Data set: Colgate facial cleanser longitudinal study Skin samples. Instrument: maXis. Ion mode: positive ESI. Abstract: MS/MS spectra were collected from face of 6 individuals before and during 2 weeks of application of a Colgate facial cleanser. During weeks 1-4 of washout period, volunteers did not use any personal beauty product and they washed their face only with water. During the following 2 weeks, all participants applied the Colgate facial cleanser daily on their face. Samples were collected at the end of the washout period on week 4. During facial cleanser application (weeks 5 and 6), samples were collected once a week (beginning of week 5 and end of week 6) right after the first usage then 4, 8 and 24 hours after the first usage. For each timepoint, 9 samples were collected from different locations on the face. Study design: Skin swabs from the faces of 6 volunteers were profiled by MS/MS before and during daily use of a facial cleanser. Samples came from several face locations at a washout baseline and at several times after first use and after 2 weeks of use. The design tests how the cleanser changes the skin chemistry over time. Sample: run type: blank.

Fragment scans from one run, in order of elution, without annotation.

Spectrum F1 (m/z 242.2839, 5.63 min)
138.099|15;155.102|17;173.150|11;195.082|14;205.191|13;215.131|17;223.204|13;225.150|17;242.286|100

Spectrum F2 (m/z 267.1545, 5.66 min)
132.995|18;156.111|13;209.111|8;250.145|11;251.240|12;267.156|100

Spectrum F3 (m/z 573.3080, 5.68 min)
227.129|9;265.142|8;313.272|100;314.277|31;434.258|8;537.275|8;555.290|15;555.322|11;571.314|9;573.300|7

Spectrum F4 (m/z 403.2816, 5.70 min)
166.117|6;171.131|14;223.170|16;257.179|8;271.206|6;367.242|10;401.253|6;401.289|7;401.337|8;403.277|100

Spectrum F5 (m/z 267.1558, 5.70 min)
115.071|12;149.096|13;167.086|15;209.119|10;223.156|13;249.154|20;250.144|11;250.188|14;251.218|15;267.158|100

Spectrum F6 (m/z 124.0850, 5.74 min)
123.045|22;123.963|8;124.035|26;124.088|100

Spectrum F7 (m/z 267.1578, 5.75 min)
164.032|13;183.068|19;223.124|16;251.187|9;267.156|100

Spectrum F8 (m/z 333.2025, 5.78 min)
149.052|9;164.010|11;179.088|10;185.150|12;189.129|10;207.136|11;317.187|13;331.138|11;331.194|17;333.202|100

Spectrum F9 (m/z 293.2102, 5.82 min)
95.049|81;105.068|73;161.128|62;173.121|65;175.111|73;190.158|66;192.069|63;274.193|56;275.192|68;291.181|100

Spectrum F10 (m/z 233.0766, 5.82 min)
173.133|16;233.080|100

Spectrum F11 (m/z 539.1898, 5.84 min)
95.087|10;175.105|11;217.188|7;270.148|8;331.189|8;399.224|8;478.209|8;537.163|8;537.296|12;539.187|100

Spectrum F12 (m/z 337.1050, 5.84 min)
111.081|14;167.101|8;179.139|10;222.118|14;240.090|7;303.240|14;311.193|6;319.268|7;335.172|6;337.105|100
